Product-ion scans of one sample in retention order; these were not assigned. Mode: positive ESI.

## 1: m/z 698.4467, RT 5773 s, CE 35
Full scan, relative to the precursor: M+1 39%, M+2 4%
501.4077 100% | 645.3614 41% | 663.4522 10% | 409.4058 9% | 483.3701 6% | 662.6639 6% | 679.7444 3% | 609.5341 3% | 627.3102 2% | 519.5541 2%
307.2144 2% | 680.4658 2% | 563.5840 2% | 678.9399 2% | 649.4042 2% | 469.3228 1% | 465.5219 1% | 675.0605 1% | 536.1646 1% | 447.4843 1%
427.5264 1% | 670.3505 1% | 599.7612 1%

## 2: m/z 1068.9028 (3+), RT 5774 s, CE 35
1221.7167 100% | 935.2542 64% | 884.9207 54% | 1335.0973 54% | 1084.5374 45% | 1202.1238 36% | 815.8345 34% | 1000.9355 33% | 1048.7791 31% | 1679.5090 31%
1409.1796 30% | 760.2078 27% | 1004.2781 26% | 1817.5280 26% | 885.5334 26% | 1050.5156 25% | 1357.9141 24% | 1017.1617 23% | 826.7080 23% | 1111.5336 23%
1358.5922 21% | 1090.9807 21% | 1462.1775 19% | 550.2662 19% | 760.9259 18% | 1954.9518 18% | 661.3783 17% | 672.0688 17%

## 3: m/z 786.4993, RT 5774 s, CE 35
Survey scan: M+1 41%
489.4276 100% | 575.3918 55% | 313.3358 45% | 557.3320 32% | 335.3995 14% | 539.3811 13% | 471.3577 12% | 633.3093 12% | 507.4572 11% | 624.3596 9%
337.2949 7% | 726.2704 7% | 767.7574 5% | 728.5436 5% | 769.0328 5% | 768.4295 4% | 429.3802 4% | 733.6147 4% | 351.4285 4% | 435.4460 4%
383.7043 4% | 336.1975 4% | 405.3461 4% | 589.1948 4% | 223.2063 4% | 711.6423 3% | 318.3269 3% | 433.4642 3%

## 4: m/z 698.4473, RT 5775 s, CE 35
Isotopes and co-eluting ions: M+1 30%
501.4246 100% | 645.3350 54% | 662.8202 9% | 483.3730 7% | 663.5193 7% | 680.7344 5% | 519.5479 4% | 594.9125 3% | 627.5663 2% | 391.3553 2%
367.0389 1% | 408.0483 1% | 563.4819 1% | 409.4576 1% | 679.6533 1% | 413.2961 1% | 455.2603 1% | 465.3802 1% | 415.4344 1% | 325.3794 1%
609.6138 1%

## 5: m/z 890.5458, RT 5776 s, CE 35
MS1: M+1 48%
531.4703 100% | 592.3808 30% | 729.2723 16% | 657.2831 13% | 724.6503 12% | 483.3165 10% | 514.7097 9% | 675.3851 9% | 854.1082 9% | 858.1331 8%
437.9653 7% | 756.6251 7% | 831.0746 6% | 790.6243 6% | 832.0922 6% | 786.1495 6% | 873.5469 6% | 513.4470 6% | 595.5280 5% | 658.8052 5%
846.0503 5% | 693.7276 4% | 601.6044 4% | 872.2449 4% | 398.1864 4% | 495.2936 4% | 319.3187 3% | 594.3731 3%

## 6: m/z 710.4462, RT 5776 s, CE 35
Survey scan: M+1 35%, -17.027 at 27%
599.5838 100% | 511.2501 13% | 693.5819 12% | 597.5040 7% | 335.3081 5% | 449.2751 4% | 581.3452 4% | 668.8881 4% | 643.4959 4% | 425.4542 4%
651.0542 3% | 584.6771 3% | 666.5777 3% | 253.2563 3% | 694.5229 3% | 660.4811 3% | 523.2565 3% | 531.3109 3% | 415.0557 3% | 554.5916 2%
628.1088 2% | 261.2838 2% | 512.3771 2% | 653.3235 2% | 592.7029 2% | 527.5494 2% | 413.0948 2% | 400.4482 2%

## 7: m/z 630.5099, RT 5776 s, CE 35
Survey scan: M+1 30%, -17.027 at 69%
613.5485 100% | 595.4379 25% | 612.4601 10% | 335.2459 9% | 337.3937 7% | 393.3561 5% | 496.4427 3% | 385.0771 3% | 507.5240 3% | 586.3251 2%
479.4940 2% | 441.1055 2% | 503.4792 2% | 329.2081 2% | 221.2825 2% | 529.7479 2% | 502.6702 2% | 563.2057 2% | 356.9396 2% | 208.1185 2%
531.6752 2% | 331.1567 2% | 440.1929 2% | 427.4044 2% | 517.9296 2% | 243.2016 2% | 372.2744 1% | 473.5368 1%

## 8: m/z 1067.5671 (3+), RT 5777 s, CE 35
1332.3781 100% | 1356.8115 100% | 1000.6376 97% | 1092.1716 91% | 934.1254 72% | 1201.3990 71% | 1221.0164 67% | 1017.3051 65% | 1119.0504 62% | 1211.6123 52%
1015.3943 52% | 1939.5282 46% | 761.4170 44% | 1331.4517 42% | 671.1474 41% | 1405.9150 40% | 835.6238 40% | 1086.3643 39% | 876.6785 38% | 1161.4905 38%
499.1717 35% | 1333.6251 35% | 1016.5935 35% | 459.1309 33% | 432.1940 32% | 1128.1106 31% | 1767.0074 31% | 1074.7266 30%

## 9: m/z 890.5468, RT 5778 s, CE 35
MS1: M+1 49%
531.4294 100% | 675.4818 62% | 641.8461 11% | 862.0882 11% | 870.3404 11% | 575.0518 10% | 585.7881 10% | 620.5653 10% | 854.3721 9% | 629.4064 8%
301.9871 8% | 753.7301 8% | 774.9759 8% | 861.3387 7% | 475.3671 7% | 592.7730 7% | 837.1466 7% | 708.2603 6% | 801.2890 6% | 699.6224 6%
788.8364 5% | 499.5701 5% | 449.2733 5% | 459.1456 5% | 615.3737 4% | 759.7881 4% | 664.2429 3% | 670.4056 3%

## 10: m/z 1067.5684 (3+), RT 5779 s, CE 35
933.8971 100% | 1220.8843 63% | 1015.2289 55% | 1000.6143 49% | 1355.7588 46% | 1128.0485 42% | 675.2657 38% | 1092.0592 37% | 999.4329 35% | 1017.1035 35%
803.6501 34% | 1256.9709 33% | 1199.2910 30% | 1531.5006 28% | 1017.7856 27% | 1431.4067 24% | 1201.0430 23% | 1329.8590 23% | 1085.7185 22% | 1247.1570 22%
1494.0759 21% | 697.4734 20% | 1089.2493 20% | 760.0753 20% | 943.9075 19% | 1221.6661 18% | 583.6249 18% | 671.1033 17%

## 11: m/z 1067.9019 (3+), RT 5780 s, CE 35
934.6571 100% | 1221.2515 100% | 1000.2726 96% | 1001.0593 78% | 946.0811 64% | 671.2543 62% | 835.2115 58% | 1201.4009 57% | 1679.3616 54% | 933.6488 53%
522.1058 51% | 1015.0146 49% | 943.7362 49% | 991.8212 47% | 1332.2155 45% | 489.3554 44% | 1128.1360 43% | 1462.2106 41% | 1333.1547 40% | 1022.6458 37%
1531.1345 34% | 911.7102 32% | 899.0985 30% | 928.6107 30% | 1530.2462 29% | 774.7035 29% | 558.4337 28% | 1033.6105 27%

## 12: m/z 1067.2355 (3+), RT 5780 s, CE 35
1220.6268 100% | 1337.1779 76% | 1092.0581 76% | 1034.3589 72% | 1201.3232 72% | 1011.2014 70% | 999.5580 58% | 670.3295 56% | 823.7487 54% | 884.8823 51%
1091.3234 50% | 732.7293 49% | 905.8071 45% | 1837.9171 44% | 1016.8628 43% | 785.5501 43% | 529.9059 41% | 1049.1056 35% | 996.7704 35% | 1212.6254 33%
1579.7302 33% | 384.3286 31% | 1356.6063 31% | 1453.2509 28% | 1430.0870 27% | 675.4077 27% | 1765.2239 26% | 1024.0940 26%

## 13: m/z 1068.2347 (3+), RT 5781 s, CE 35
1201.3594 100% | 919.7382 79% | 1017.0625 74% | 1464.4028 70% | 934.0515 70% | 1221.6646 64% | 759.5538 62% | 1000.1765 49% | 1334.0778 46% | 1015.9899 46%
1532.3596 42% | 671.0941 40% | 1005.0139 39% | 1357.3390 35% | 1582.9551 35% | 1463.4391 32% | 1017.8671 32% | 1355.9408 31% | 1433.1539 30% | 733.5099 29%
1094.2864 29% | 1462.7427 28% | 1001.0537 27% | 1034.8497 26% | 676.3779 25% | 1048.1151 23% | 669.8932 22% | 998.6864 21%

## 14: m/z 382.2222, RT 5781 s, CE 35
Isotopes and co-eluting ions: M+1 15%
364.1898 100% | 270.2669 15% | 365.0688 14% | 323.3192 12% | 221.1740 11% | 354.0813 10% | 257.2859 10% | 354.7920 9% | 213.1519 9% | 367.1967 8%
151.1911 7% | 322.3753 6% | 229.8204 6% | 147.1541 5% | 338.9924 5% | 340.1863 5% | 294.1629 5% | 320.3043 4% | 305.2205 4% | 169.0195 4%
337.0534 4% | 189.0023 4% | 286.1512 4% | 248.3064 4% | 119.1207 3% | 210.1248 3% | 326.1514 3% | 253.2793 3%

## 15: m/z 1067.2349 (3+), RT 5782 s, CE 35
1264.2168 100% | 1431.4843 94% | 728.3112 89% | 1048.9894 84% | 675.5121 78% | 759.1285 77% | 1047.8850 77% | 912.3230 76% | 1462.0135 73% | 1534.0254 68%
1003.6951 66% | 1008.7103 61% | 535.5190 59% | 835.2700 50% | 1000.0608 48% | 813.1121 46% | 834.5999 45% | 1530.6859 43% | 1221.0538 42% | 934.1918 41%
983.4880 39% | 943.2706 36% | 1246.2312 36% | 1224.1705 32% | 1199.8282 32% | 531.6469 30% | 475.2377 28% | 584.0999 27%

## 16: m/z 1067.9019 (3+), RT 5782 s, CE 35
796.9910 100% | 1083.1520 98% | 859.5065 91% | 1001.3984 89% | 925.1151 86% | 933.7733 84% | 1202.3217 79% | 645.4334 72% | 761.8740 68% | 1332.5753 64%
1221.1930 57% | 1221.8032 55% | 863.8187 55% | 1218.4534 55% | 1677.5128 54% | 1018.3176 51% | 951.4644 50% | 1015.2501 43% | 1355.7214 43% | 1463.2939 42%
1226.4623 37% | 432.5005 37% | 615.2292 36% | 591.4553 35% | 1512.9052 34% | 935.3549 34% | 1201.0927 34% | 1479.6912 33%

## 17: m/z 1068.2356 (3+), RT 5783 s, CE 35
1128.7273 100% | 1017.3748 74% | 1463.0894 71% | 1199.1719 61% | 982.4019 61% | 835.9963 57% | 1000.6252 54% | 1221.9558 54% | 1334.6758 53% | 1201.2642 50%
933.6775 48% | 1432.5355 43% | 1531.6483 39% | 1002.0460 38% | 1273.8831 37% | 1126.9767 37% | 1110.6851 36% | 1093.1548 34% | 827.2657 33% | 946.4504 32%
963.2766 32% | 565.2163 32% | 1464.9744 31% | 834.6926 31% | 1332.5045 30% | 1099.3977 30% | 877.5526 28% | 1679.6975 27%

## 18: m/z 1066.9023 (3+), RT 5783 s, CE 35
924.8708 100% | 1330.5669 69% | 997.8350 59% | 1015.6232 50% | 962.2965 47% | 904.8939 42% | 976.0043 40% | 1200.5339 33% | 1420.2933 27% | 1923.9667 26%
1004.9604 23% | 1323.4589 21% | 951.5319 20% | 713.4255 18% | 1409.5675 18% | 636.6339 18% | 954.4259 17% | 412.1666 15% | 1290.4585 15% | 1677.0553 15%
933.7305 12%

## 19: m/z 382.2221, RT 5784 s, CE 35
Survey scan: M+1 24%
363.9923 100% | 339.3048 32% | 200.1501 25% | 251.1389 22% | 298.1062 21% | 119.1141 18% | 364.8342 18% | 151.8706 18% | 214.2528 18% | 170.0864 17%
336.3004 16% | 247.1444 16% | 151.0556 15% | 277.9856 13% | 341.3516 12% | 282.0215 10% | 240.2677 9% | 355.3284 9% | 180.1985 8% | 359.0685 8%
109.0692 8% | 348.0484 7% | 345.0880 7% | 247.8346 6% | 184.0148 6% | 300.3538 6% | 121.1070 6% | 280.8327 6%

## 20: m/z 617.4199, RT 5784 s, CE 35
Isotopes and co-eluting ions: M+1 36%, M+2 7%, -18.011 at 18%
600.5795 100% | 582.3450 38% | 432.5154 21% | 209.1492 13% | 560.3662 10% | 542.5208 9% | 392.3062 8% | 599.7985 8% | 221.2008 7% | 544.2444 7%
312.0532 6% | 225.2010 6% | 564.5849 6% | 237.1785 6% | 431.4580 5% | 295.1484 5% | 357.2446 5% | 525.7415 5% | 414.4307 5% | 232.9167 5%
356.2294 5% | 376.1373 5% | 276.2411 4% | 261.1995 4% | 197.1347 4% | 234.9695 4% | 559.5085 4% | 322.3060 4%

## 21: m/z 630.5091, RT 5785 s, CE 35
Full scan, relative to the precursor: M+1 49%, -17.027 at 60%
613.5417 100% | 612.6994 19% | 595.4949 15% | 335.3180 15% | 337.2709 5% | 503.4634 4% | 333.2816 3% | 521.6289 3% | 372.9863 2% | 243.0875 2%
484.0987 2% | 594.7999 2% | 351.2582 2% | 363.2751 1% | 512.2565 1% | 355.3101 1% | 569.3528 1% | 277.0115 1% | 261.2946 1% | 463.4689 1%
407.4650 1% | 253.1710 1%

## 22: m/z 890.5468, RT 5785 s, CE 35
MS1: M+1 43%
532.5483 100% | 873.6682 52% | 676.4107 23% | 675.3553 18% | 761.4899 15% | 789.7571 15% | 787.2030 15% | 833.5894 14% | 771.3513 13% | 819.0209 11%
672.9848 11% | 515.4216 10% | 575.4026 10% | 475.5105 9% | 500.5411 9% | 694.2987 9% | 445.3918 9% | 338.1186 8% | 403.3043 8% | 639.6203 8%
709.0728 7% | 832.2072 7% | 593.2424 7% | 531.3612 6% | 598.5718 6% | 727.2072 6% | 413.2942 6% | 847.2125 5%

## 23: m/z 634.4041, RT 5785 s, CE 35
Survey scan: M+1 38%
493.3662 100% | 616.4255 79% | 617.3358 4% | 536.4748 3% | 360.2148 2% | 378.2466 2% | 494.0300 1%

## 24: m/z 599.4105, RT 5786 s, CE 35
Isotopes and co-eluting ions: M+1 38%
581.3790 100% | 221.1266 51% | 507.4824 25% | 563.3320 16% | 541.3879 15% | 419.2082 14% | 431.3124 11% | 311.3165 9% | 523.4299 8% | 265.0506 8%
391.2872 8% | 443.2342 8% | 233.1484 7% | 307.1984 7% | 337.2720 7% | 273.2943 7% | 359.3340 6% | 209.2284 6% | 445.4805 6% | 469.5687 6%
525.4124 6% | 277.0721 6% | 381.4176 6% | 499.0610 6% | 543.4363 6% | 342.3879 6% | 365.3890 5% | 287.3438 5%

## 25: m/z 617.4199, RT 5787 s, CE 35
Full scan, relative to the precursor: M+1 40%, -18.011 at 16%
600.4344 100% | 582.2642 43% | 432.3451 24% | 414.2338 15% | 599.8192 10% | 247.2452 10% | 500.4885 9% | 526.3948 9% | 497.5234 8% | 378.3019 7%
431.0806 7% | 558.4691 7% | 373.2960 7% | 465.4022 6% | 209.1804 6% | 331.4125 6% | 183.1404 6% | 222.2469 6% | 582.9560 5% | 319.1353 5%
452.4914 5% | 221.1502 5% | 508.4239 5% | 374.3381 5% | 560.4174 5% | 392.1101 5% | 225.1210 4% | 571.9302 4%

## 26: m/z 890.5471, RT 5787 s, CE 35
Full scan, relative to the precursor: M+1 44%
532.4684 100% | 676.2924 75% | 857.6772 43% | 873.4023 40% | 757.2820 31% | 761.2457 27% | 657.5271 26% | 829.3193 25% | 658.4003 23% | 309.2562 23%
531.2688 22% | 407.2560 20% | 414.2305 20% | 856.3632 19% | 566.4568 19% | 675.4487 19% | 855.7033 18% | 833.1165 18% | 517.2299 16% | 709.1729 16%
610.7979 16% | 694.5618 14% | 721.3308 13% | 519.7967 13% | 731.4886 11% | 549.3090 11% | 847.3846 11% | 803.3738 11%

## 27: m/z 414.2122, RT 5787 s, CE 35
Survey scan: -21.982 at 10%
396.3770 100% | 395.3768 88% | 350.8004 61% | 204.2312 47% | 191.0953 46% | 222.9315 30% | 370.1979 23% | 301.1706 20% | 312.8942 20% | 163.0730 19%
372.1686 18% | 145.0246 17% | 382.8074 15% | 243.1917 15% | 123.9388 14% | 242.0392 14% | 386.4545 14% | 227.1470 14% | 228.0948 13% | 135.0765 13%
327.1936 13% | 152.0755 12% | 151.1284 11% | 222.2407 10% | 219.2316 10% | 159.0555 9% | 310.1333 9% | 260.1866 9%

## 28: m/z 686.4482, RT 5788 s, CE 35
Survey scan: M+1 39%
490.4678 100% | 508.3258 38% | 669.5484 35% | 634.4012 23% | 472.3688 18% | 280.1368 9% | 629.4506 8% | 315.2681 8% | 619.2805 7% | 595.3900 6%
598.3369 6% | 668.4192 6% | 393.0336 6% | 627.5498 5% | 206.1166 5% | 307.0828 5% | 416.4954 5% | 643.2232 5% | 633.7614 5% | 269.2057 5%
616.5682 5% | 641.0893 5% | 471.3427 4% | 655.2044 4% | 628.6274 4% | 555.2908 4% | 657.6141 4% | 494.2646 4%

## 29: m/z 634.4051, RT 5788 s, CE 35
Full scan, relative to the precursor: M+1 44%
493.3923 100% | 616.4208 71% | 360.2262 3% | 378.2374 3% | 536.3058 3% | 617.2775 2% | 282.3092 2% | 396.2080 2% | 313.1676 1%

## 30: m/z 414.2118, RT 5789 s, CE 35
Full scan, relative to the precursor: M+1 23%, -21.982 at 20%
395.3735 100% | 396.3597 43% | 351.1750 34% | 379.2404 32% | 342.8102 27% | 238.0822 23% | 276.3077 22% | 368.0994 21% | 370.1083 19% | 234.7736 19%
219.1558 19% | 146.9630 19% | 287.1948 18% | 317.1426 18% | 240.9964 17% | 145.1852 17% | 257.2146 17% | 385.2253 16% | 208.7914 15% | 280.2351 15%
211.1052 14% | 170.0581 13% | 281.3188 12% | 175.1140 12% | 273.2728 12% | 200.2218 12% | 304.0091 12% | 225.9346 11%

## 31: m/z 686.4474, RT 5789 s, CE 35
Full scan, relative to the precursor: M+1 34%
490.4468 100% | 489.5167 57% | 508.3017 31% | 634.3107 26% | 669.3124 25% | 627.4725 20% | 472.2847 14% | 629.4645 13% | 625.4929 10% | 471.3395 9%
465.6953 8% | 669.9235 8% | 461.3806 8% | 227.0089 7% | 659.2642 7% | 651.8251 7% | 652.4964 6% | 487.3701 6% | 313.2630 6% | 229.1309 6%
515.1201 5% | 459.3962 5% | 417.2457 5% | 497.1472 5% | 371.1943 5% | 670.7643 5% | 409.3077 4% | 546.9417 4%

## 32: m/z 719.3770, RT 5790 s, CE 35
584.5508 100% | 583.6917 41% | 701.5361 26% | 659.3381 21% | 519.5268 18% | 469.1370 16% | 700.5645 15% | 441.3107 13% | 585.5353 12% | 496.5159 11%
661.4144 10% | 557.5910 10% | 468.1061 9% | 490.9671 9% | 675.4979 9% | 307.3029 8% | 444.8712 7% | 660.5779 7% | 545.5202 7% | 599.5842 7%
667.8152 7% | 605.6290 7% | 627.9141 6% | 535.3090 6% | 509.4229 6% | 285.3086 6% | 498.3774 6% | 511.3865 6%

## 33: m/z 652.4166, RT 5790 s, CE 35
271.0336 100% | 520.1981 82% | 272.0392 76% | 519.2739 40% | 634.2444 8% | 566.1115 7% | 434.0459 6% | 564.5355 4% | 476.1776 4% | 433.2609 4%
314.0176 3% | 501.0923 3% | 265.1194 3% | 592.8675 2% | 404.1260 2% | 329.1058 2% | 603.2878 2% | 559.7807 2% | 230.0126 1% | 596.7104 1%
484.4087 1% | 502.3174 1% | 308.2654 1% | 550.1802 1% | 475.2383 1% | 576.6183 1% | 594.5154 1% | 616.4263 1%

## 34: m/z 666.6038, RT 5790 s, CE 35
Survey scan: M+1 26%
649.3879 100% | 631.2829 76% | 648.4291 54% | 516.4240 42% | 540.9537 31% | 621.2457 28% | 437.4825 26% | 451.1708 23% | 360.7639 22% | 635.5916 21%
449.4155 20% | 505.2924 19% | 496.4382 17% | 630.4732 17% | 486.3483 17% | 385.1140 15% | 625.1462 13% | 337.1492 13% | 287.0764 13% | 421.4592 13%
473.7239 12% | 606.2953 12% | 616.5817 11% | 629.5606 11% | 435.4687 11% | 393.0953 10% | 409.3536 10% | 386.0351 10%

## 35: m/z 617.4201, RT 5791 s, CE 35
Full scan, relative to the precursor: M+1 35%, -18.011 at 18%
599.4598 100% | 431.3412 27% | 581.3570 16% | 222.9541 8% | 559.3804 8% | 377.3338 6% | 364.3263 6% | 221.0886 5% | 265.0000 5% | 445.4614 5%
261.2060 5% | 525.3987 5% | 181.0935 4% | 543.5176 4% | 209.0952 4% | 331.2383 4% | 249.2589 4% | 263.0135 4% | 339.3184 4% | 437.3167 4%
365.3056 3% | 355.2781 3% | 375.2109 3% | 271.3311 3% | 333.1855 3% | 427.3178 3% | 511.3265 3% | 301.1936 3%

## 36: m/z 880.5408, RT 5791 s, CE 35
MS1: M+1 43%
863.0589 100% | 746.4332 97% | 808.2017 94% | 621.5699 67% | 833.7934 49% | 572.3710 44% | 517.5692 40% | 445.6617 37% | 400.4236 36% | 431.4702 30%
540.0214 26% | 632.5703 26% | 578.2436 26% | 633.5340 26% | 861.6085 26% | 703.5389 25% | 624.0585 25% | 504.2647 23% | 641.9401 23% | 313.0601 19%
738.8231 16% | 718.3701 16% | 493.4012 14% | 533.4984 12%

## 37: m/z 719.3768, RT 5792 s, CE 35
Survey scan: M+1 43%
584.5798 100% | 700.4645 34% | 583.4964 18% | 491.2935 15% | 441.2037 12% | 468.2808 10% | 701.5735 10% | 585.5827 9% | 659.1097 8% | 602.6352 8%
575.6777 8% | 547.2516 7% | 469.2905 7% | 518.9843 7% | 581.3823 6% | 688.0202 6% | 409.1730 6% | 674.9936 6% | 551.9462 6% | 507.2413 5%
683.1693 5% | 477.4778 5% | 573.6533 5% | 493.5268 5% | 357.4390 4% | 557.5225 4% | 525.3354 4% | 387.3557 4%

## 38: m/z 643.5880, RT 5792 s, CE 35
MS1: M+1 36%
625.3065 100% | 365.1440 77% | 626.0825 71% | 239.0420 42% | 527.3484 41% | 609.5324 40% | 556.2603 36% | 567.2037 31% | 537.5663 30% | 626.7064 27%
465.5242 26% | 408.1130 26% | 434.8583 23% | 375.6552 23% | 317.3150 22% | 569.0027 21% | 243.0891 20% | 219.0429 18% | 541.6297 18% | 583.3023 18%
587.6756 17% | 357.1325 16% | 545.3290 14% | 499.6086 14% | 387.4292 13% | 268.1609 13% | 585.4337 13% | 473.2249 12%

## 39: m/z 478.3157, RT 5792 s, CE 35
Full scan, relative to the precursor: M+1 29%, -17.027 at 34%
460.4999 100% | 450.3761 22% | 350.1815 18% | 384.3110 17% | 420.2960 16% | 272.1216 14% | 402.2262 12% | 406.2362 11% | 336.2783 11% | 204.8896 10%
340.7964 10% | 248.2148 9% | 253.1844 8% | 166.8689 7% | 227.8710 7% | 286.1815 7% | 342.3035 6% | 254.0336 6% | 320.7302 6% | 273.1222 6%
434.4117 6% | 287.8904 6% | 194.9874 6% | 419.3480 6% | 159.0477 5% | 389.4568 5% | 226.1933 5% | 440.0356 5%

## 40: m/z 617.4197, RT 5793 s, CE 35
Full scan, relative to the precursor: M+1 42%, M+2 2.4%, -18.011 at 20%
599.3742 100% | 431.3477 18% | 263.1036 11% | 581.4880 9% | 364.2495 6% | 525.3975 6% | 559.4853 6% | 377.2097 6% | 391.2175 6% | 221.1593 6%
225.0862 5% | 389.2654 5% | 311.1774 5% | 395.4785 4% | 499.3568 4% | 523.4120 4% | 181.1350 4% | 209.1928 4% | 235.2025 4% | 427.3177 4%
299.1724 4% | 557.5741 4% | 297.1238 4% | 481.3480 4% | 275.2296 4% | 575.6073 3% | 379.3568 3% | 571.0748 3%

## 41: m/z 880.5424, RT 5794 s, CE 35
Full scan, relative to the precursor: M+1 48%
677.1446 100% | 850.4757 95% | 556.1351 69% | 796.8167 65% | 574.7236 62% | 419.4775 61% | 678.1492 59% | 683.4545 54% | 863.6995 51% | 707.9777 48%
645.3433 43% | 845.1769 43% | 730.2625 40% | 582.3243 40% | 563.7530 40% | 798.0701 40% | 502.8698 40% | 636.3024 31% | 657.4551 31% | 862.4452 31%
738.4677 31% | 696.6579 29% | 827.1362 28% | 297.0677 26% | 660.4810 26% | 732.5064 23% | 819.1810 23% | 591.3445 20%

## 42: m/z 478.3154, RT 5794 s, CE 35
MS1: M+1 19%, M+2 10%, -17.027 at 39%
460.4268 100% | 461.2122 64% | 450.4324 52% | 459.7154 48% | 377.6692 40% | 404.4722 26% | 253.0727 21% | 346.1972 20% | 421.3498 20% | 352.4008 20%
337.1868 19% | 449.4080 16% | 343.1886 15% | 446.1335 15% | 188.9929 12% | 434.6956 12% | 390.4258 12% | 411.0581 12% | 431.9582 12% | 145.8706 10%
263.7466 9% | 220.0906 9% | 388.1868 9% | 208.7681 8% | 175.1720 7% | 180.9484 5% | 271.2732 5%

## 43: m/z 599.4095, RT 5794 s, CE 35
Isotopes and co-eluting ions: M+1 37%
581.4454 100% | 221.1947 20% | 507.4955 16% | 391.3983 16% | 431.5025 16% | 419.3337 13% | 377.3820 12% | 563.3784 10% | 539.2711 9% | 443.3473 9%
466.9008 9% | 369.3529 8% | 223.1497 8% | 541.3492 7% | 247.2456 7% | 499.5755 7% | 203.0503 7% | 387.3325 7% | 365.2394 6% | 441.3000 6%
525.4461 6% | 233.2299 6% | 235.1636 6% | 480.9794 6% | 527.5545 5% | 555.4459 5% | 337.2065 5% | 298.1796 5%

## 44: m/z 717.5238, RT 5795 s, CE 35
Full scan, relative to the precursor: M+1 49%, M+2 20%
583.3508 100% | 491.3184 21% | 699.1883 18% | 699.9018 9% | 493.3250 7% | 467.3431 6% | 335.3156 5% | 221.1363 5% | 431.6554 4% | 231.9547 4%
643.0485 3% | 501.3818 3% | 656.8857 3% | 527.3782 3% | 430.3351 3% | 506.0038 3% | 658.0063 3% | 575.4861 3% | 626.3832 3% | 303.3328 2%
373.2566 2% | 247.0978 2% | 576.3759 2% | 363.2460 2% | 473.4023 2% | 509.4938 2% | 581.7733 2% | 511.3564 2%

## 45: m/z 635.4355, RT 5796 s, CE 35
494.3973 100% | 617.3823 80% | 493.4224 12% | 575.3843 4% | 379.3319 2% | 573.6473 1% | 396.2709 1% | 313.2053 1% | 253.1171 1% | 360.8449 1%
495.0162 1% | 274.9958 1% | 561.1987 1% | 567.1889 1% | 314.3485 1% | 589.4151 1% | 236.8514 1% | 529.3159 1%

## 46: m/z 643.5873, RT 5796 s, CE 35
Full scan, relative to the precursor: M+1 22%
625.1140 100% | 611.0772 86% | 594.3762 68% | 585.8405 47% | 219.2608 43% | 612.4360 39% | 512.7275 38% | 245.2863 38% | 525.3557 35% | 283.0455 33%
585.1757 33% | 513.4055 32% | 566.2474 31% | 413.2289 30% | 580.6144 30% | 355.2949 30% | 531.4142 29% | 438.9820 28% | 495.4238 28% | 309.1622 27%
583.1353 27% | 190.9200 25% | 506.4819 22% | 281.0471 21% | 421.3531 20% | 377.3809 20% | 338.9655 19% | 549.5806 19%

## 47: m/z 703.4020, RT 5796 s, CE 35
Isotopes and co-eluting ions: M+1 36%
425.3334 100% | 519.4799 82% | 491.3069 72% | 453.3181 23% | 685.2914 9% | 520.3885 4% | 541.4697 3% | 643.5869 2% | 549.2477 2% | 429.9015 2%
645.2778 2% | 523.5439 2% | 684.5671 2% | 398.9992 2% | 617.2859 2% | 603.6398 2% | 263.2823 2% | 607.4037 2% | 456.1266 1% | 527.5627 1%
371.6931 1% | 403.3910 1% | 653.5591 1% | 209.1450 1% | 447.9533 1% | 462.7369 1% | 426.3678 1% | 649.2148 1%

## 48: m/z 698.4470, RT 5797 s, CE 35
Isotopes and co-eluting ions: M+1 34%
503.2852 100% | 647.6083 54% | 683.4814 47% | 335.4037 39% | 501.3471 36% | 502.4436 31% | 682.6655 26% | 601.3817 24% | 545.2576 24% | 389.2794 23%
611.5880 23% | 587.2173 22% | 543.3715 20% | 353.1738 19% | 528.0634 19% | 546.2315 19% | 493.2511 18% | 485.3526 17% | 394.3843 16% | 629.1808 15%
303.0837 14% | 599.5732 14% | 521.6943 13% | 355.4355 13% | 381.3347 13% | 371.2234 12% | 665.1591 12% | 585.9103 12%

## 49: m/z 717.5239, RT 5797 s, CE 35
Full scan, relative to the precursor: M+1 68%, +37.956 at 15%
583.2764 100% | 491.4182 18% | 699.6522 10% | 698.7116 8% | 289.3087 6% | 576.2026 6% | 467.1862 5% | 475.3307 5% | 543.3383 5% | 349.0970 5%
629.6207 5% | 414.8773 4% | 360.1877 4% | 563.7265 4% | 325.2331 4% | 621.5112 4% | 253.1431 4% | 445.5001 4% | 555.4717 3% | 281.0687 3%
659.5518 3% | 681.3607 3% | 685.5928 3% | 385.2277 3% | 409.4918 3% | 700.5209 3% | 643.4850 3% | 395.1646 3%

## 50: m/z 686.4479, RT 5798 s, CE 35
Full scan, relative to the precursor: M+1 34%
489.3879 100% | 633.4141 34% | 651.2079 20% | 507.3029 20% | 471.4570 12% | 335.2998 12% | 229.1712 9% | 668.6498 8% | 667.7011 6% | 227.1649 5%
397.4176 4% | 491.5145 4% | 422.9196 4% | 355.2744 4% | 669.5579 3% | 309.1232 3% | 572.9145 3% | 640.5224 3% | 487.2560 2% | 203.1957 2%
637.5062 2% | 398.2632 2% | 343.1506 2% | 361.1400 2% | 513.8881 2% | 259.0387 2% | 516.5615 1% | 243.1507 1%

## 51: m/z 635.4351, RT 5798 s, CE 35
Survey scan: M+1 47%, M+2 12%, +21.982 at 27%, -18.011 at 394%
494.4713 100% | 617.4199 75% | 493.2725 9% | 575.5515 3% | 396.2166 2% | 357.0639 2% | 271.1999 2% | 241.1667 2% | 445.3303 1% | 503.0390 1%
363.3391 1% | 553.6953 1% | 473.2539 1% | 378.1835 1% | 533.4460 1% | 577.2894 1%

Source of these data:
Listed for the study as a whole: Petroselinum crispum, blank sample
Instrument: LTQ-FT (Thermo Fisher Scientific)
Sample: organism: Petroselinum crispum; cultivar: Paramount; tissue: shoot; treatment: greenhouse grown, 34S labeled
Data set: LC-MS analysis of parsley
